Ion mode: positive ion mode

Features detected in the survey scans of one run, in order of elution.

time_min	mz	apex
10.54	241.876	2.0e1
10.55	139.987	3.3e1
10.55	143.960	1.8e1
10.55	112.515	1.1e1
10.56	113.960	5.7e1
10.56	128.948	4.9e1
10.56	477.266	2.0e1
10.56	184.979	1.9e1
10.57	476.269	6.2e1
10.57	165.979	8.1e0
10.59	141.958	4.4e1
10.59	130.961	3.1e1
10.59	171.991	9.1e0
10.60	159.961	1.2e1
10.60	111.976	1.5e1
10.60	100.014	8.1e0
10.61	157.997	1.3e1
10.62	114.972	7.1e0
10.65	184.986	2.5e1
10.66	111.515	2.0e1
10.66	140.997	1.7e1
10.66	701.339	8.0e0
10.68	145.922	1.0e1
10.70	100.506	2.9e1
10.70	154.985	1.6e1
10.70	101.502	8.1e0
10.71	112.958	1.4e1
10.71	477.272	1.1e1
10.71	223.982	7.1e0
10.71	140.953	1.4e1
10.71	100.010	1.2e1
10.73	130.964	3.3e1
10.73	353.265	3.1e1
10.74	303.874	8.1e0
10.75	159.962	1.7e1
10.76	353.259	2.7e1
10.76	117.952	1.0e1
10.76	241.879	1.9e1
10.76	169.972	1.1e1
10.77	186.953	4.4e1
10.77	143.954	2.0e1
10.77	113.013	1.8e1
10.77	157.992	1.5e1
10.79	694.366	1.2e1
10.79	101.072	9.8e0
10.79	153.982	7.1e0
10.80	141.952	3.7e1
10.80	115.961	2.4e1
10.81	141.957	5.5e1
10.81	140.990	2.0e1
10.81	241.877	1.8e1
10.81	112.516	1.4e1
10.82	243.876	1.0e1
10.83	476.276	3.0e1
10.83	171.988	7.1e0
10.84	128.949	4.1e1
10.84	100.956	7.1e0
10.85	139.983	3.0e1
10.85	100.507	2.5e1
10.85	142.983	1.2e1
10.87	111.979	1.4e1
10.87	112.512	1.1e1
10.88	111.518	2.4e1
10.88	112.956	1.5e1
10.89	171.994	7.1e0
10.90	158.002	1.2e1
10.90	127.970	7.1e0
10.90	114.069	7.1e0
10.91	130.960	2.5e1
10.92	154.986	1.1e1
10.93	277.211	3.7e1
10.96	241.881	2.0e1
10.97	278.205	7.1e0
10.98	112.511	1.5e1
10.98	169.979	1.0e1
10.99	277.215	3.3e1
10.99	113.011	1.8e1
10.99	101.007	8.1e0
11.00	140.995	1.7e1
11.00	182.966	1.7e1
11.01	333.235	5.8e1
11.03	113.962	5.3e1
11.03	153.973	9.1e0
11.04	527.229	2.4e1
11.04	143.066	9.1e0
11.04	186.955	4.3e1
11.05	184.982	2.6e1
11.09	115.961	2.3e1
11.09	505.256	1.9e1
11.10	171.989	8.1e0
11.11	277.209	3.1e1
11.11	157.078	1.3e1
11.12	139.984	3.8e1
11.12	143.955	2.0e1
11.14	303.879	7.1e0
11.15	579.261	2.0e1
11.15	149.020	7.5e0
11.15	112.517	1.6e1
11.17	110.518	7.1e0
11.17	144.986	7.1e0
